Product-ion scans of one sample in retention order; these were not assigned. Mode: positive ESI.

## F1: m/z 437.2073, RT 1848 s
HIGH, 30-100%:
303.122
MID, 5-30%:
161.057 169.048 175.046 184.078 192.925 229.020 229.082 236.983 237.044 259.093 260.095 264.269 298.319 300.145 300.296 304.129 305.122 389.006 422.417 434.266

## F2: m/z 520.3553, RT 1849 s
HIGH, 30-100%:
184.074
MID, 5-30%:
104.107 167.983 185.078 461.206 481.227
LOW, 0-5%:
120.968 126.003 258.114 339.293 383.254

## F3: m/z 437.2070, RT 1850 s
HIGH, 30-100%:
303.120 304.120
MID, 5-30%:
95.088 111.039 145.103 155.011 158.972 162.952 165.096 170.045 201.090 231.128 237.045 245.100 249.188 259.092 282.278 293.143 297.111 297.756 305.126 361.203 419.174 435.269 435.320

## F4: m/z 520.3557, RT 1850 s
HIGH, 30-100%:
104.107 184.073
MID, 5-30%:
125.000 167.981 185.077 461.205 479.210 481.230 502.330
LOW, 0-5%:
195.004 339.285 463.221

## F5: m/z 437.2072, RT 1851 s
HIGH, 30-100%:
259.092 303.121
MID, 5-30%:
98.979 107.012 109.101 112.989 135.000 157.080 159.082 169.043 173.139 180.923 184.071 193.058 211.081 229.084 237.049 241.077 243.109 257.074 264.268 286.112 304.018 304.127 305.127 305.174 325.137 350.187 398.113 418.210 418.837 431.078

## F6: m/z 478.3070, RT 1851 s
HIGH, 30-100%:
337.272
MID, 5-30%:
104.102 107.084 109.101 115.115 123.119 133.099 135.117 147.116 151.147 160.117 161.130 163.149 216.061 306.277 307.278 313.272 338.279 339.290 475.323 476.329
LOW, 0-5%:
97.072 120.966 121.101 132.011 135.080 149.135 162.136 175.154 177.164 204.120 205.059 264.249 282.301 323.136 341.304

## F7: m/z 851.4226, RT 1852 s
HIGH, 30-100%:
437.193
MID, 5-30%:
438.196 439.203

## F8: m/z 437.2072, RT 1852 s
HIGH, 30-100%:
303.121
MID, 5-30%:
113.104 120.086 149.028 159.070 169.044 173.102 178.054 181.019 187.063 204.259 216.063 229.082 237.044 259.090 264.279 280.091 289.102 302.725 303.187 303.789 304.129 305.125 362.245 371.151 391.244 399.053 414.749 435.211 435.274

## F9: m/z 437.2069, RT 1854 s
HIGH, 30-100%:
303.122
MID, 5-30%:
96.085 107.008 138.127 138.969 142.030 154.030 168.067 175.038 187.145 229.083 230.092 237.116 259.096 264.270 269.160 277.253 285.110 304.128 337.138 367.190 372.285

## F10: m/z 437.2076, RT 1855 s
HIGH, 30-100%:
303.121 304.124
MID, 5-30%:
102.928 115.087 119.086 120.086 135.120 156.075 161.079 168.101 169.049 171.055 172.974 184.072 189.166 207.093 215.115 218.193 219.004 229.084 230.889 231.100 237.048 237.185 259.092 282.291 308.332 331.224 378.162 393.304 399.280 435.319

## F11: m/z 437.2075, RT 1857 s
HIGH, 30-100%:
106.070 303.119 304.124
MID, 5-30%:
113.059 129.056 135.082 169.050 184.073 202.015 221.095 231.092 252.096 253.149 259.094 264.268 266.281 272.005 283.994 285.104 430.393 433.803

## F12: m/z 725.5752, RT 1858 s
HIGH, 30-100%:
361.273 362.274 364.261
MID, 5-30%:
105.108 107.086 119.084 121.101 129.054 131.062 133.098 146.982 149.103 171.117 175.147 176.144 184.074 185.075 203.178 215.147 229.125 259.249 269.223 295.274 362.931 363.278 365.254 437.190 438.300 462.417 496.351 542.488 543.496 583.379 666.477 667.482 725.567

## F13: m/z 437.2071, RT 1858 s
HIGH, 30-100%:
259.092 303.121 304.125
MID, 5-30%:
121.090 131.042 136.018 159.070 160.014 161.082 169.046 175.122 175.925 229.092 230.092 235.028 248.194 259.131 264.269 285.084 294.137 305.129 313.105 337.146 349.179 379.358 418.393 419.187 432.518 435.257

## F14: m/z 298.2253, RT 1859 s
HIGH, 30-100%:
159.067 172.076 184.076
MID, 5-30%:
95.084 105.071 107.086 116.987 118.967 135.085 136.125 137.017 137.098 146.059 149.004 158.061 159.102 160.072 161.057 169.113 170.956 173.082 174.087 185.083 186.093 188.046 191.000 197.089 198.089 199.095 200.100 212.102 214.125 227.125 259.169 267.019
LOW, 0-5%:
129.001

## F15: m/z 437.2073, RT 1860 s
HIGH, 30-100%:
303.120
MID, 5-30%:
107.065 129.119 129.993 135.117 159.117 163.150 166.040 210.045 223.060 237.054 256.007 259.094 260.098 264.259 268.016 282.281 304.116 305.127 319.889 338.145 410.086 435.200 435.279

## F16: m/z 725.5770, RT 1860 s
HIGH, 30-100%:
361.273 364.262 666.480
MID, 5-30%:
119.085 126.049 129.049 135.080 149.128 150.054 171.119 184.072 201.164 203.180 211.138 219.181 266.286 269.229 279.274 280.276 302.232 309.191 313.351 346.276 362.276 363.277 365.261 429.247 437.196 484.297 542.483 543.493 583.509 666.534 667.492 668.487 670.686

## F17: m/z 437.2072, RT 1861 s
HIGH, 30-100%:
303.119
MID, 5-30%:
119.084 123.078 151.005 151.147 158.056 169.049 179.027 184.074 196.058 229.089 259.096 264.275 282.294 295.134 304.123 305.127 338.178 363.121

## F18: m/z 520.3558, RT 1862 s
HIGH, 30-100%:
184.073
MID, 5-30%:
104.108 125.001 146.981 185.079 313.280 502.348 520.353
LOW, 0-5%:
141.091 258.103 361.266

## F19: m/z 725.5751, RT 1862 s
HIGH, 30-100%:
361.271 666.487
MID, 5-30%:
109.105 117.070 119.092 121.104 142.089 150.052 163.153 175.150 184.074 187.149 189.117 195.182 201.123 201.163 203.176 243.218 261.257 266.154 267.287 269.223 271.241 272.231 279.271 285.188 308.259 362.275 363.284 364.260 365.192 437.199 507.285 542.491 543.487 667.490

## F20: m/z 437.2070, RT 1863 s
HIGH, 30-100%:
303.120
MID, 5-30%:
109.101 125.100 169.053 191.033 192.936 221.113 223.057 237.044 251.103 259.094 262.116 264.267 277.323 304.123 304.164 305.140 337.108

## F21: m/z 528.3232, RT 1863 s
HIGH, 30-100%:
387.289 388.293
MID, 5-30%:
91.053 93.074 95.086 105.070 107.085 108.087 109.103 117.068 119.087 120.992 121.103 132.009 135.004 135.117 143.106 149.133 157.104 164.004 169.100 173.137 187.148 189.199 216.061 229.050 235.144 291.168 332.133 356.390 357.310 363.289 385.273 388.371 389.297 389.329

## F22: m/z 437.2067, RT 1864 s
HIGH, 30-100%:
303.122
MID, 5-30%:
98.981 107.086 126.034 129.986 135.000 143.034 155.140 159.090 159.118 184.074 186.110 188.030 229.087 230.011 240.247 243.094 251.122 259.099 264.269 265.273 277.184 303.187 304.120 305.129 317.100 325.266 349.187 354.146 380.381 422.711 435.262
LOW, 0-5%:
337.138

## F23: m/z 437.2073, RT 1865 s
HIGH, 30-100%:
303.119
MID, 5-30%:
110.100 115.089 130.088 136.122 157.090 161.082 162.955 169.051 181.028 184.886 199.146 201.092 215.019 229.091 232.908 237.049 240.879 251.151 259.095 260.095 264.260 266.284 282.283 296.964 304.125 305.125 323.326 337.144 369.258 431.731 434.420 435.473

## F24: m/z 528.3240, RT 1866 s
HIGH, 30-100%:
387.290
MID, 5-30%:
93.069 95.086 105.068 107.087 109.103 119.085 124.014 133.099 135.116 143.084 145.102 147.118 159.117 173.133 175.149 325.265 388.292 389.302
LOW, 0-5%:
91.057 137.098 149.130 164.014 165.129 187.150 201.169 243.174 356.300 357.303

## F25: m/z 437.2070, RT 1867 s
HIGH, 30-100%:
303.120
MID, 5-30%:
111.041 113.061 120.082 122.103 139.079 146.980 151.140 157.068 157.085 170.045 171.005 184.078 194.084 229.098 231.110 259.100 264.275 271.153 285.124 299.267 301.977 304.125 321.156 337.138 345.803 350.161 380.420

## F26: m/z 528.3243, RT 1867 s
HIGH, 30-100%:
387.290 388.291
MID, 5-30%:
91.054 95.087 105.071 107.084 109.102 117.072 119.085 121.102 131.086 133.102 135.117 143.084 147.117 157.099 164.004 173.133 185.133 216.063 341.306 356.294 389.297 471.243
LOW, 0-5%:
123.081 123.116 161.132 164.152 188.150 189.129 189.163 199.139 317.210 339.292

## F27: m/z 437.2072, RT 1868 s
HIGH, 30-100%:
303.118
MID, 5-30%:
110.976 119.049 142.994 145.098 146.985 154.994 157.084 158.091 161.078 162.967 163.115 187.031 229.077 231.094 259.093 260.108 264.267 266.271 275.092 282.274 285.111 304.123 305.122 337.140 377.169 406.150 414.911
LOW, 0-5%:
169.049 237.049

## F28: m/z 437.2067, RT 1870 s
HIGH, 30-100%:
303.122
MID, 5-30%:
95.086 120.966 177.069 205.079 229.085 254.105 259.093 264.267 265.271 274.150 292.173 302.993 313.105 331.007 370.198 384.822 405.169 434.407 435.282

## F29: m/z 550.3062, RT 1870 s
HIGH, 30-100%:
120.967 164.008 387.287 388.296 409.273 507.248
MID, 5-30%:
109.100 115.964 117.935 133.976 141.067 145.100 163.148 166.944 173.131 175.147 177.109 184.067 185.994 195.005 199.149 206.048 233.188 238.046 308.157 310.700 337.104 341.298 346.184 365.797 386.391 410.272 427.280 508.255 509.256 547.362

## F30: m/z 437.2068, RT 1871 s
HIGH, 30-100%:
259.091 303.123
MID, 5-30%:
169.048 170.050 184.070 200.022 265.169 274.213 299.140 304.032 304.124 391.252 409.189 433.252

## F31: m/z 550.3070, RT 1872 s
HIGH, 30-100%:
120.965 164.008 387.288 409.269 507.243
MID, 5-30%:
104.961 105.072 106.070 107.091 117.959 129.101 131.089 135.081 148.094 158.969 161.135 175.146 184.076 195.004 201.160 225.042 229.830 233.147 247.087 313.284 337.053 388.288 410.277 427.294 454.296 489.237 507.186 508.245 509.262 547.334 547.390

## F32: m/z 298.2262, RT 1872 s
HIGH, 30-100%:
159.067 172.076 173.083
MID, 5-30%:
121.101 133.084 144.082 146.065 158.061 160.073 161.075 170.060 172.138 174.082 184.076 185.086 186.091 199.096 200.104 207.022 209.006 211.004 216.104 224.127 226.120 228.140 240.142 257.208
LOW, 0-5%:
198.093

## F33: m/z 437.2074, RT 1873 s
HIGH, 30-100%:
303.120
MID, 5-30%:
127.114 156.150 169.053 184.077 205.099 216.131 221.063 259.095 264.267 288.140 303.177 304.126 305.124 337.141 377.397 391.272

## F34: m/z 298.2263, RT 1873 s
HIGH, 30-100%:
159.067 172.076 173.082
MID, 5-30%:
121.074 135.078 136.085 145.051 146.065 160.073 161.075 169.046 174.089 185.079 186.090 198.092 200.102 211.009 212.102 226.123 242.144 243.180 259.995
LOW, 0-5%:
106.070 121.029 123.958 130.068 139.110 154.006 159.025 176.072 184.078 202.114 247.012 267.993 283.026 296.293

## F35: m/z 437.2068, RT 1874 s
HIGH, 30-100%:
259.096 303.120
MID, 5-30%:
104.105 123.116 157.055 157.083 158.962 169.045 184.068 234.949 264.269 288.288 296.296 304.128 305.135 357.126 375.342

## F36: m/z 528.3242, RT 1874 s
HIGH, 30-100%:
387.291
MID, 5-30%:
93.070 95.085 98.989 107.086 109.100 117.071 119.085 120.966 121.103 131.085 133.065 133.101 135.117 137.096 145.100 147.117 149.133 159.114 161.134 164.009 171.117 173.132 174.137 191.140 199.150 201.162 212.128 247.170 303.201 322.244 356.292 363.294 385.261 388.293 389.301

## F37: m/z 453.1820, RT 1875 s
HIGH, 30-100%:
313.274
MID, 5-30%:
91.055 95.084 103.075 109.103 121.064 126.101 129.056 129.099 137.131 141.161 143.084 151.157 161.092 161.133 165.165 173.018 191.195 198.051 199.177 223.063 239.235 246.072 257.249 273.150 276.268 280.261 282.278 292.116 312.260 313.193 314.278 315.315 430.468 451.195 451.341

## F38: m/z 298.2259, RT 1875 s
HIGH, 30-100%:
159.068 172.076
MID, 5-30%:
105.071 107.086 108.939 115.963 124.120 130.883 133.059 135.078 142.970 151.962 152.993 155.039 158.064 158.834 160.070 161.087 166.063 173.086 175.122 184.076 185.921 190.989 192.947 198.091 199.099 200.104 210.091 214.128 219.953 224.109 228.942 230.150 266.021 296.327

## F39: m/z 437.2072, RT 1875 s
HIGH, 30-100%:
303.119
MID, 5-30%:
104.105 135.115 157.088 159.115 167.015 169.048 170.053 186.121 198.067 201.087 207.045 226.958 229.085 241.080 259.095 260.108 264.262 267.304 290.107 304.125 305.125
LOW, 0-5%:
157.059

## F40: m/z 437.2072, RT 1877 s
HIGH, 30-100%:
303.120
MID, 5-30%:
107.088 109.103 125.000 125.019 157.078 169.050 210.062 215.045 241.120 248.947 251.116 255.206 259.095 264.267 279.705 289.104 296.115 301.994 304.120 305.125 311.338 321.088 321.141 337.136 347.895 377.176 400.986 425.257 435.257

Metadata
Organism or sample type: Homo sapiens
Acquired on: maXis
Run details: clinical group: cystic fibrosis; method: maXis instrument, HPLC; material: sputum
Study: CF sputum HPLC CF v non-CF maxis
